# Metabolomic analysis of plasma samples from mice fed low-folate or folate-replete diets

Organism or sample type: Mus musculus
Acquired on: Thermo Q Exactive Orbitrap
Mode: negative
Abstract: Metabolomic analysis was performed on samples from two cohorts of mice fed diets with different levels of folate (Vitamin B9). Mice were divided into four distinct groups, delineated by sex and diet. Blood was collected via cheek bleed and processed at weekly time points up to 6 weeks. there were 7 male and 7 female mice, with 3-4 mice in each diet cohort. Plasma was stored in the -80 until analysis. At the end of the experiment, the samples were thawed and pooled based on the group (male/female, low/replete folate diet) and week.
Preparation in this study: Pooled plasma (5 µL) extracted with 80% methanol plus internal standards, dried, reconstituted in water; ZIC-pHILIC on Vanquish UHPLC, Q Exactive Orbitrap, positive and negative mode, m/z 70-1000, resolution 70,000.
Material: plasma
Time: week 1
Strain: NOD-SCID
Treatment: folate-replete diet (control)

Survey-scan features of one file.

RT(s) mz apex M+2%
132 505.318 1.0e5 -
133 125.900 2.4e5 -
133 164.072 1.7e5 -
133 766.544 6.7e4 -
133 723.499 6.6e4 -
134 242.050 2.3e5 -
134 328.123 1.3e5 -
134 170.083 7.0e4 -
134 817.547 6.9e4 -
134 250.145 6.2e4 -
134 780.559 4.5e4 -
135 295.130 3.9e5 -
135 207.012 1.3e5 -
135 226.018 1.3e5 -
135 294.135 9.7e4 -
135 227.093 5.7e4 -
135 98.398 5.4e4 -
135 897.608 4.2e4 -
136 182.046 2.7e5 -
136 160.070 8.2e4 -
136 135.045 6.3e4 -
136 762.514 5.7e4 -
136 138.056 5.3e4 -
138 197.049 5.9e4 -
138 152.036 4.1e4 -
138 184.062 4.0e4 -
139 239.060 4.0e5 -
139 116.929 1.1e5 -
139 144.046 8.6e4 -
139 858.528 8.2e4 -
139 129.051 7.3e4 -
139 105.056 6.2e4 -
139 176.987 5.8e4 -
139 193.108 5.7e4 -
139 208.065 5.5e4 -
139 113.061 4.5e4 -
140 146.025 1.1e5 -
140 232.024 9.2e4 -
140 248.974 8.1e4 -
141 94.069 7.8e4 -
